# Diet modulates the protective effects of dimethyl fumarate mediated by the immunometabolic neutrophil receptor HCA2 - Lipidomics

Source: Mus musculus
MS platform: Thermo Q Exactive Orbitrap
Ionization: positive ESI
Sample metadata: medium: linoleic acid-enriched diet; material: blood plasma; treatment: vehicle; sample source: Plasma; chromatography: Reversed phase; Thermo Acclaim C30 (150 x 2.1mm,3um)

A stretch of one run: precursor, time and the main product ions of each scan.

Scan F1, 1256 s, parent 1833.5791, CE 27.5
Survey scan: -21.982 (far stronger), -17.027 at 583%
1167.4244,9390;1155.6495,10000;1139.7001,9556;589.6511,7969;386.7165,7456;319.5402,7554;275.4639,5708;204.6903,6567

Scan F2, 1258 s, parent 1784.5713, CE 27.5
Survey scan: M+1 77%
627.5364,1606;603.5388,1539;602.5193,1039;601.5216,2339;578.5270,2439;577.5211,10000;339.2899,2472;313.2759,1984;271.2428,1746;135.1168,1073

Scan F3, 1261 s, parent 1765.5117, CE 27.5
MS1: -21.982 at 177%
906.7593,1401;905.7582,2932;606.5469,1656;605.5430,6431;604.5395,10000;603.5368,7070;579.5272,2654;578.5240,4302;577.5204,3386;265.2534,1829

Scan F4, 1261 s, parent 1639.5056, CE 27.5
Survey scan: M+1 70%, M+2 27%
1284.3168,636;603.6252,716;603.5359,10000;577.5223,5493;402.3796,506;276.1754,546;265.2532,1732

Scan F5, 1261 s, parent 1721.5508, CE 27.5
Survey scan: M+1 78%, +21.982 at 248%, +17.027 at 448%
1614.2668,1216;1584.2671,1611;1197.1985,1284;659.7007,1141;603.5382,5435;589.5228,2688;577.5204,10000;563.5090,2451;526.0054,1115;412.3911,1201

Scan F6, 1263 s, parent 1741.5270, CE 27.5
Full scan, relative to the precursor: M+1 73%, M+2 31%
908.7798,460;907.7753,775;882.7629,4973;881.7598,10000;625.5182,1349;603.5357,813;600.5059,545;599.5027,1761;578.5234,538;577.5206,1368

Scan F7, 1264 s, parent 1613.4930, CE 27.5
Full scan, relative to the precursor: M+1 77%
603.5367,4673;577.5203,10000;537.5253,470;265.2537,1122;247.2423,460;239.2381,531

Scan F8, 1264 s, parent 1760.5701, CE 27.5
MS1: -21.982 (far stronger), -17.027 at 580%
627.5373,1110;605.5490,920;603.5369,9321;578.5231,2313;577.5214,10000;339.2903,1437;313.2750,894;265.2530,1912;247.2424,862;135.1169,889

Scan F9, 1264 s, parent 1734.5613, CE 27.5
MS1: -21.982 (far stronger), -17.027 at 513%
1248.7142,507;603.5372,5635;577.5201,10000;551.5038,440;445.8034,409;313.2762,414;265.2541,479;247.2408,406;245.3973,451

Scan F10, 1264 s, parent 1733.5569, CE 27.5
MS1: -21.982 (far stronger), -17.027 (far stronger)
963.7331,1494;603.5419,1876;577.5210,10000;575.5084,1992;551.5057,2408;533.7470,1338;443.0040,1293;420.6196,1310;339.2887,1768;313.2762,1608

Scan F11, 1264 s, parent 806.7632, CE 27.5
406.0640,3135;220.2141,2510;91.9541,6582;91.9482,6377;85.1015,5166;71.0859,10000;57.0704,6997;57.0339,3806

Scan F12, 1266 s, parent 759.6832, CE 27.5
759.6837,10000;580.4864,1799;507.9006,1836;376.4066,1278;277.1763,1320;196.8722,1233;184.0740,3872;148.8395,1229;91.9515,1998;71.0857,2014

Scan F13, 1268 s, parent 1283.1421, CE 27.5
950.6403,1631;857.0009,1331;370.3575,2177;369.3521,5547;233.2297,1832;177.1024,1259;161.1330,1534;145.1367,1454;91.9560,1860;91.9498,10000

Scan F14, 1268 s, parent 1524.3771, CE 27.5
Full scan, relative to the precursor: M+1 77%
604.5383,2305;603.5369,5205;578.5260,4741;577.5208,10000;265.2541,1449;135.1176,511;123.1176,547;121.1019,695;111.1172,549;109.1018,927

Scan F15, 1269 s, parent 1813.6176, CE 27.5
735.1410,801;655.5687,2878;629.5512,5059;605.5551,1525;603.5364,10000;601.5224,923;577.5204,5952;339.2914,1682;265.2527,1676;135.1169,1231

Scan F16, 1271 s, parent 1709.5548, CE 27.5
604.5402,1183;603.5367,3430;578.5240,3774;577.5209,10000;552.5096,848;551.5048,2084;265.2535,887;239.2375,616;121.1017,403

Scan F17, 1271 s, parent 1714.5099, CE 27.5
882.7630,6255;881.7596,10000;856.7477,3811;855.7435,6558;625.5198,1023;603.5362,684;600.5068,1122;599.5029,2878;578.5252,804;577.5210,2203

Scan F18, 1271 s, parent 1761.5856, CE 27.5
630.5590,781;629.5526,2095;605.5519,834;604.5402,3301;603.5366,10000;578.5251,2812;577.5208,9150;339.2900,1169;265.2532,1868;135.1173,896

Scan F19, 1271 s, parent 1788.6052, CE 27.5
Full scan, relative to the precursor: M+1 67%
655.5695,2047;630.5605,1993;629.5519,5640;605.5527,1407;604.5421,3125;603.5370,10000;578.5229,2927;577.5211,9033;339.2910,2067;265.2536,1901

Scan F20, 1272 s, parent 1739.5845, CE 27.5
881.7673,4019;606.5473,1777;605.5501,3757;604.5397,6191;603.5325,3960;580.5375,2271;579.5273,6265;578.5255,10000;577.5213,7954;265.2548,1196

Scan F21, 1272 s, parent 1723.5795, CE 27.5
617.5560,1550;604.5413,894;603.5381,2334;592.5400,1644;591.5374,4399;578.5208,3223;577.5201,10000;551.5074,2571;265.2522,1174;239.2397,906

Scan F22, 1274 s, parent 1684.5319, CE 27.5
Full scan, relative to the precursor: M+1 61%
578.5275,4336;577.5206,10000;552.5112,2654;551.5078,5161;351.2419,1157;304.9667,982;223.0174,1118;197.5915,1239;142.4062,844;137.1847,774

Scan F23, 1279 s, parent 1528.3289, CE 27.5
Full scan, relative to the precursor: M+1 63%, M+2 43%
1040.8336,972;855.7413,10000;745.1067,865;599.5010,2184;591.2218,925;577.5129,1956;318.3442,807;193.0919,854;162.2709,872;142.4910,792

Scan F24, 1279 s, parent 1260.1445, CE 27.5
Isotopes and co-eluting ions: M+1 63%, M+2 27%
721.6385,1920;370.3563,4387;369.3522,8931;152.1385,1521;147.1172,1926;91.9558,2842;91.9495,10000

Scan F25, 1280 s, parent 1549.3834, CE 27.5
1070.9156,818;603.5355,4758;577.5206,10000;565.5558,1328;538.5332,1400;537.5282,2074;531.8619,806;509.4976,1029;467.4128,929;265.2547,1063

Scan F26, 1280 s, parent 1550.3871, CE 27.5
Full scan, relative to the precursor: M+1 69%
604.5457,3611;603.5413,3291;578.5227,4993;577.5211,10000;552.7406,1067;551.5033,1316;529.1678,928;265.2526,1014;123.1169,1004;109.1014,753

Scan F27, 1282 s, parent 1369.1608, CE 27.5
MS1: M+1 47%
841.0659,424;696.5790,8574;695.5750,10000;369.3535,763;328.2330,2465;327.2301,9321;190.2114,406

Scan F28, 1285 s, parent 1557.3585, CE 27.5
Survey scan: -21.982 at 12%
1010.3437,859;1006.5083,1103;884.7780,9551;883.7723,10000;858.7645,1477;857.7725,1058;627.5436,1165;601.5197,1545;599.5005,1055;579.5397,1036

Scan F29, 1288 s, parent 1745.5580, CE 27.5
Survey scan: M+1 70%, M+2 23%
1546.1133,1052;910.8046,1675;909.7870,2583;884.7753,6050;883.7738,10000;857.7629,1411;627.5364,1707;599.5052,1561;577.5232,1147;500.0483,986

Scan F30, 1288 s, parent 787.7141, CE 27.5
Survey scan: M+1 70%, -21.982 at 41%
787.7192,10000;695.1252,652;562.1216,637;192.7795,680;184.0745,2059;141.0854,635;91.9531,1632;85.1015,1013;71.0858,1642;57.0704,1086

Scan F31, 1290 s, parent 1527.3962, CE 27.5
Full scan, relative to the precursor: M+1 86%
1473.9725,1995;976.6581,1826;797.2531,1814;605.5524,9531;579.5383,8359;577.5182,10000;148.7025,1552;136.1730,1672;122.4589,1598;109.1016,1829

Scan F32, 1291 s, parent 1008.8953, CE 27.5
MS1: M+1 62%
709.6101,5093;577.5152,7642;184.0740,7251;109.1016,6543;97.1014,6558;95.0860,10000;93.0704,4917;83.0860,5269;81.0702,9487;71.0859,5454

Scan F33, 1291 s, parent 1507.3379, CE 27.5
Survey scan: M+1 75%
884.7776,6011;883.7700,5269;858.7598,10000;857.7499,9663;666.2767,3816;508.9613,2937;304.9284,2932;136.9713,2595;132.1386,2961;112.3023,2395

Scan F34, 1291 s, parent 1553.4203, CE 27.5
748.8140,5781;744.9000,5679;631.5698,6421;605.5519,10000;559.6415,5513;139.5450,2966

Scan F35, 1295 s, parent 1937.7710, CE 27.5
370.3558,1436;369.3526,10000;287.2742,410;243.2112,562;175.1486,542;161.1329,1025;147.1172,981;135.1172,642

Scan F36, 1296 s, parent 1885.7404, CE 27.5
370.3556,1517;369.3525,10000;243.2114,584;233.2268,440;175.1486,540;161.1329,1002;147.1172,964;135.1172,707

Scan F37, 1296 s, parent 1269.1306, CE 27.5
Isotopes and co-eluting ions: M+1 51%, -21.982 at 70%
672.5789,10000;671.5755,9810;646.5573,603;369.3535,867;304.2336,1953;303.2301,8013;277.2150,473;91.9525,1295

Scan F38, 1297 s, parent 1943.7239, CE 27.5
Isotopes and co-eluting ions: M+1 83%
698.5967,1718;697.5917,6406;672.5792,1967;671.5756,10000;645.5620,417;371.3607,740;370.3564,1355;369.3514,2030;329.2460,2397;303.2302,3359

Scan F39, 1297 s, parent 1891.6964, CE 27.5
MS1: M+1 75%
698.5964,1182;697.5910,3513;672.5767,3125;671.5757,10000;645.5609,1929;370.3545,1398;369.3536,1823;329.2469,1221;303.2308,2742;277.2150,686

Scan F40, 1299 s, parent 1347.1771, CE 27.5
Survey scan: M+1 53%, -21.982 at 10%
698.5952,10000;697.5918,9849;672.5793,3718;671.5764,4189;370.3562,645;369.3528,886;330.2488,2217;329.2459,9106;304.2346,1104;303.2301,3186

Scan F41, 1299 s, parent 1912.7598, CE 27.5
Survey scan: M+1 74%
370.3558,1504;369.3526,10000;243.2117,588;233.2273,417;175.1487,475;161.1329,1100;147.1173,1016;135.1173,670

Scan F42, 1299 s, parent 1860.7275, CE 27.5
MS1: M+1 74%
370.3561,1831;369.3528,10000;259.2421,407;243.2112,566;233.2268,444;175.1486,598;161.1332,1147;147.1171,943;135.1174,594

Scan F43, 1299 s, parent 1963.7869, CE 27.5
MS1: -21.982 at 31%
370.3556,1387;369.3526,10000;243.2108,489;189.1644,448;175.1485,541;161.1330,1020;149.1332,424;147.1172,983;135.1174,621

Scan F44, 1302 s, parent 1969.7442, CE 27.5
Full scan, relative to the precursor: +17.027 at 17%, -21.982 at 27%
698.5925,4651;697.6985,823;697.5926,9414;673.5926,1143;672.5818,5215;671.5776,10000;370.3570,1436;369.3542,2079;329.2465,4399;303.2304,3489

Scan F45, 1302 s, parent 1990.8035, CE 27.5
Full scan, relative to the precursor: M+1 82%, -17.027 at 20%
1545.1278,532;697.9370,514;608.7427,511;370.3572,1465;369.3526,10000;243.2119,629;175.1489,526;161.1326,978;149.1320,533;147.1166,953

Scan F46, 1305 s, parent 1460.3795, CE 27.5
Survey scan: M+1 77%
1440.5872,6245;1146.3053,5298;593.5840,6104;566.5623,6929;565.5542,8447;537.5240,10000;322.0281,4458

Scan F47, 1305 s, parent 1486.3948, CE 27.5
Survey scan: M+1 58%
1227.1846,6577;1129.9113,6753;885.8236,6572;593.5828,6963;565.5547,9780;538.5221,6851;537.5266,10000;535.0966,5215;495.4366,6240;123.9703,5015

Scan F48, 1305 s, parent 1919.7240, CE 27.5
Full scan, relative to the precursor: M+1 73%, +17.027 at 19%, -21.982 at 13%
698.5920,944;697.5930,1571;674.6019,1063;673.5894,3625;672.5798,4265;671.5760,10000;659.5717,2040;369.3531,2117;304.2328,922;303.2297,4182

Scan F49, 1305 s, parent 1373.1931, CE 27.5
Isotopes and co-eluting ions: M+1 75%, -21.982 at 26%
923.9517,2517;698.5896,10000;697.5847,9048;562.7651,2479;549.4882,2878;542.8205,2166;529.8295,2173;488.6837,2456;329.2458,8120;265.7324,2242

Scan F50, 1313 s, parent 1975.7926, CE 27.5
674.5952,2583;673.5914,10000;371.3590,898;370.3557,2208;369.3525,5771;305.2457,3994;243.2111,465;175.1483,403;161.1329,842;147.1173,798

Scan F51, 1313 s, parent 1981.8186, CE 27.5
680.6371,2246;673.5912,5586;371.3593,3557;370.3560,9517;369.3524,10000;305.2457,1855;243.2122,870;175.1485,851;161.1331,1464;147.1173,1627

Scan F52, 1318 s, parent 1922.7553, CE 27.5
674.5950,2742;673.5915,10000;648.5792,601;647.5757,2388;371.3589,557;370.3563,1405;369.3525,2612;305.2459,3708;279.2299,1212;147.1174,434

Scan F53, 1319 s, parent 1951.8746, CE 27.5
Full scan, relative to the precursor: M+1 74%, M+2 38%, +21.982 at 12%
675.5984,640;674.5948,1896;673.5908,1703;370.3559,1606;369.3525,10000;305.2454,889;243.2113,659;161.1329,1081;147.1172,969;135.1173,788

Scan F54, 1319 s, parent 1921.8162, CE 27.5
371.3590,2350;370.3558,8096;369.3527,10000;259.2426,540;243.2116,735;175.1486,779;161.1329,1530;149.1331,632;147.1173,1393;135.1172,1141

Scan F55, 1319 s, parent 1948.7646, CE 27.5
673.5917,10000;371.3596,1770;370.3558,4380;369.3525,5356;305.2458,3044;243.2111,597;175.1488,544;161.1330,913;147.1173,757;135.1173,696

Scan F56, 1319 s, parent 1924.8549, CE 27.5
675.6002,1218;674.5950,6182;673.5913,8203;648.5788,1331;647.5754,2043;369.3526,10000;305.2459,3645;279.2297,1508;161.1331,1109;147.1173,1002

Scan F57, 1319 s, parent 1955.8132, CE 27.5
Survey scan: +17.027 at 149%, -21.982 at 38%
681.6377,2681;680.6357,10000;674.5930,2556;673.5905,8833;647.5782,555;370.3556,2202;369.3526,3091;312.2897,3191;305.2459,3335;147.1170,564

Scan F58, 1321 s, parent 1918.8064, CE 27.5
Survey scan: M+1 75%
370.3559,1483;369.3527,10000;243.2113,631;175.1487,566;161.1330,1018;147.1172,963;135.1172,681

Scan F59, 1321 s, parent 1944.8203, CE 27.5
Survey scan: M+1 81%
370.3557,1357;369.3525,10000;243.2111,544;175.1486,475;161.1329,1000;149.1328,438;147.1172,993;135.1173,674

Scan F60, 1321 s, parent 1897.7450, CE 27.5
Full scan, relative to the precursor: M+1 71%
688.6047,1069;648.5792,3047;647.5760,10000;371.3603,402;370.3553,991;369.3527,1652;279.2301,4873

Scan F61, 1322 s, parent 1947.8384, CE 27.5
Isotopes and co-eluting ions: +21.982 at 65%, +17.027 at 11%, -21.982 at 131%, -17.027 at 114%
371.3614,1316;370.3560,5874;369.3527,10000;243.2114,715;189.1637,659;175.1487,671;161.1330,1536;149.1329,752;147.1172,1490;135.1174,1127

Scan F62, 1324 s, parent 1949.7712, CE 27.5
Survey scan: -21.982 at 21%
674.5931,2286;673.5916,10000;672.5873,422;671.5760,465;371.3635,469;370.3548,1134;369.3524,2986;305.2458,3730;161.1326,523

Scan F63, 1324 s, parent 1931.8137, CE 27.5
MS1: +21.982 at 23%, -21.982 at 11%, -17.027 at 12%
681.6396,1849;680.6356,2363;383.3680,732;369.3525,10000;312.2892,1492;243.2118,647;203.1798,659;161.1328,1340;147.1171,1185;135.1167,941

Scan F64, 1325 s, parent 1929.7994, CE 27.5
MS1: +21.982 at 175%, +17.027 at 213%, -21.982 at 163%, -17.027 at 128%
1863.0303,2184;1384.0657,2356;1043.5911,2063;775.8406,1768;680.6385,9482;647.5787,2786;583.4047,1782;370.3559,4851;369.3518,10000;312.2904,1814

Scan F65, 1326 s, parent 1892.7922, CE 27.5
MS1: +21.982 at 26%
1504.4194,461;370.3572,1171;369.3528,10000;369.3067,577;257.2285,456;243.2116,504;215.1800,453;161.1325,803;147.1167,801;135.1172,594

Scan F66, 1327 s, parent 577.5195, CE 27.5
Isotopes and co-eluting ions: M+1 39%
577.5151,8628;109.1017,5791;97.1015,6548;95.0859,10000;85.1016,4375;83.0857,7085;81.0701,7573;71.0858,6406;69.0702,5991;57.0704,8262

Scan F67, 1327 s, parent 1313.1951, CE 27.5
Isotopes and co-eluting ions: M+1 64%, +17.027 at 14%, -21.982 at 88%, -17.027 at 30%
674.5901,7891;673.5956,10000;542.0905,2566;535.3543,2065;369.3519,4148;305.2461,7925;296.1616,2054;147.1169,2712;91.9554,3799;91.9496,7236

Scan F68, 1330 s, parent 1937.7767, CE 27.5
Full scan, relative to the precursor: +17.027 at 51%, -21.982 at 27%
1416.4530,2634;673.5929,10000;593.3638,2391;563.8441,2291;467.2643,2386;437.6694,2445;369.3512,2568;354.5925,2150;343.3344,2157;305.2462,2615

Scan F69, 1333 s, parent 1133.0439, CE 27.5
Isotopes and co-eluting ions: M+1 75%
859.7708,3936;577.5199,5908;123.1174,5498;109.1016,4075;97.1015,5469;95.0858,8076;91.9536,10000;85.1013,3796;83.0857,3301;81.0702,7427

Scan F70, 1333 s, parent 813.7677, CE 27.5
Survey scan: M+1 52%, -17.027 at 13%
813.7673,10000;592.0508,843;359.2124,815;245.1918,815;216.0255,766;184.0742,2910;179.9812,708;159.8735,750;149.9653,748;91.9520,3081

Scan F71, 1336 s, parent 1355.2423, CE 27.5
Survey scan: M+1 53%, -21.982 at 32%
1038.1643,1327;1016.4612,1469;702.6248,8589;701.6229,10000;451.5026,1335;370.3521,1090;369.3509,3503;334.2808,1482;333.2768,6938;165.9705,1171

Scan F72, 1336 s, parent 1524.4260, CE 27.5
1011.6862,422;871.8113,10000;571.3901,439;485.8963,509;255.3461,468

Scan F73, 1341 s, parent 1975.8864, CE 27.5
370.3559,1416;369.3527,10000;287.2735,401;243.2109,557;189.1643,401;175.1486,471;161.1330,1005;149.1330,461;147.1173,1031

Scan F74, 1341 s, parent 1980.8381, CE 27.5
716.6315,567;676.6115,2430;675.6075,10000;370.3547,599;369.3521,1427;308.2657,463;307.2617,4492

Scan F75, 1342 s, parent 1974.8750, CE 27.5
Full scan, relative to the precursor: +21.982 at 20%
1684.4446,779;646.0237,621;556.8446,565;370.3564,1759;369.3525,10000;257.2268,547;243.2126,553;175.1485,513;161.1332,482;147.1171,1187

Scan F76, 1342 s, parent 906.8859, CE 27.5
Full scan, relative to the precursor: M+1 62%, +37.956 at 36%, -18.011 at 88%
694.3782,3647;441.1005,3701;362.9315,3235;226.9529,9131;97.1017,3752;95.0857,3909;91.9537,10000;85.1016,7729;71.0859,9912;69.0700,3879

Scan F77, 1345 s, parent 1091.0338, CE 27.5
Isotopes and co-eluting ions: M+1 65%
1083.7161,3440;494.4678,3833;310.8453,3745;296.9470,3291;135.8222,3745;111.1175,5967;97.1019,4773;91.9536,10000;85.1015,4270;83.0862,4934

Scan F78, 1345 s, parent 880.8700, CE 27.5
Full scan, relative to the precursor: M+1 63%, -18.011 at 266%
773.5934,5679;600.7175,4270;192.1373,4121;91.9541,9253;85.1016,5825;71.0858,10000

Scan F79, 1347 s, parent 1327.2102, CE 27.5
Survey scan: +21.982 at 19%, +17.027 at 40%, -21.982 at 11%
675.8165,3777;674.5963,5205;673.5917,6143;374.9651,3367;370.3557,4546;344.9944,3298;337.2082,3037;135.1777,3088;93.0133,2993;91.9505,10000

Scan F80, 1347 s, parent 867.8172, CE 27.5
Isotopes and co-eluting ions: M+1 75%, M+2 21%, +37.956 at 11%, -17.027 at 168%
867.8161,9009;782.5023,1583;684.2691,1599;323.9153,1512;299.0855,1361;288.3156,2036;91.9532,10000;86.0585,1248;74.9943,1356

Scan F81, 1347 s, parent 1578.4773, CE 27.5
926.8615,10000;925.8538,8730;713.2877,2114;586.7559,2161;350.6911,1552;182.1388,1597;154.3339,1266;125.9683,1151

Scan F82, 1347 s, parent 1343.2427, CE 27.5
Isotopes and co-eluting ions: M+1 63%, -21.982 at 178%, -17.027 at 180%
963.9829,8408;896.8992,9062;572.2050,7827;369.3546,10000;306.2043,8691;175.8647,7222;138.0252,7129;130.1182,7490;97.1025,8462

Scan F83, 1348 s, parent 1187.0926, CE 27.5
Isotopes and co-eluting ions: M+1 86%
630.2490,3176;534.9442,3081;484.3079,3179;354.8393,3159;183.1756,3557;91.9537,10000;89.9729,2788;83.9736,2522;83.0854,3950

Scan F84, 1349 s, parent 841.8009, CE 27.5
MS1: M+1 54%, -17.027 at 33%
841.7979,10000;780.1310,1982;504.9622,1666;369.2374,1536;183.0624,1536;119.1343,1426;91.9526,8032;60.8857,1213

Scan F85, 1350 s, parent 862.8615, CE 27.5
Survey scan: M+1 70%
522.4324,3218;338.2141,3037;120.9787,2849;111.1172,3611;97.1018,10000;91.9522,8384;85.1013,3550;83.0860,4619;81.0698,2769;69.0700,4885

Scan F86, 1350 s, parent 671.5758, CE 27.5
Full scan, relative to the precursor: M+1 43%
671.5674,7085;303.2311,10000;137.0490,3640;119.9691,3579;91.9545,4370;91.9496,6719;63.8898,2935

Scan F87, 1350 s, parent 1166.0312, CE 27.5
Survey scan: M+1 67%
1166.0146,10000;1042.8523,4006;706.8154,3865;91.9500,6357

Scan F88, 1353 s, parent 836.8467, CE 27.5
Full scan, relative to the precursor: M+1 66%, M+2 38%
761.2474,4719;563.5849,5259;527.7764,3931;209.8952,4429;111.1178,8452;97.1018,10000;91.9539,4580;83.0860,6025;71.0860,4502;69.0706,5376

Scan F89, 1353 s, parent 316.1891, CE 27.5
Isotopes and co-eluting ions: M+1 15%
316.1894,10000;281.9693,300;256.2650,574;232.1640,327;226.7708,353;91.9541,498;91.9492,471

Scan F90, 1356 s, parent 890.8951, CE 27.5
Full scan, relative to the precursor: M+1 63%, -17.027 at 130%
378.6956,3672;121.1014,3965;111.1169,3496;97.1017,4014;95.0859,4941;91.9543,10000;91.9482,5527;85.1018,4011;83.0860,3499;81.0701,3135

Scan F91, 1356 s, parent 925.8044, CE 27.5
569.1830,1254;557.4565,10000;341.9875,1044;278.9697,1275;105.8589,1063;102.8734,1461;91.9520,3094;85.1017,1105

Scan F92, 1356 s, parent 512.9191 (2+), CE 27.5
591.3970,3962;417.8026,4109;339.3926,3674;315.2096,3655;304.2552,3936;252.3025,3748;183.3142,4382;107.7728,3767;91.9506,10000;80.9830,3718

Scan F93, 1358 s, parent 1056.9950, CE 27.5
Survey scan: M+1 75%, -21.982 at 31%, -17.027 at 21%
843.3461,3110;785.7334,3540;603.6263,3464;576.4236,3215;375.0827,3713;362.9253,3472;226.9524,3792;168.0199,3140;131.9540,3064;91.9532,10000

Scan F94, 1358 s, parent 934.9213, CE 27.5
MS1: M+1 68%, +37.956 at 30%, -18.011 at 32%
767.2401,2612;728.1783,2952;543.4752,2842;240.9692,5430;226.9539,5254;192.9649,2549;91.9533,10000;85.1018,4504;73.0924,2522;71.0861,4695

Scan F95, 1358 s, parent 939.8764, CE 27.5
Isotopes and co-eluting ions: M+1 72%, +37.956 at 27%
939.8795,10000;884.6973,1637;711.8677,1476;238.9545,1443;91.9540,4934;91.9479,3525

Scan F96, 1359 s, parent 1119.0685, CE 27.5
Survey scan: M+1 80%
1091.3112,4980;1000.8110,5884;615.5328,4619;574.2756,4333;197.0229,5439;182.1197,4333;97.1013,5942;91.9544,9531;91.9485,10000;83.0857,4734

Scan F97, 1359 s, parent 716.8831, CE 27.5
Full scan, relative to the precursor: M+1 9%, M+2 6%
670.2088,5898;348.2695,5537;240.9684,6514;91.9528,10000;61.9343,4856

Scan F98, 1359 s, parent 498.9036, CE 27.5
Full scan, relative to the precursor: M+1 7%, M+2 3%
227.1666,5591;178.0773,6226;177.8995,4768;91.9506,10000

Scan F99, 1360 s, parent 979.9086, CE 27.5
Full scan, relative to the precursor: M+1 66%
979.9064,10000;706.6796,811;344.7254,661;97.1014,1073;95.0855,984;91.9533,2207;71.0855,827

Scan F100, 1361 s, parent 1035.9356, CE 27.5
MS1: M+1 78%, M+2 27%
1035.9318,10000;921.9333,1985;832.2612,1915;525.4913,1932;391.8654,1648;364.2769,1652;187.8603,2024;135.0403,1776;91.9552,3711;91.9491,5337
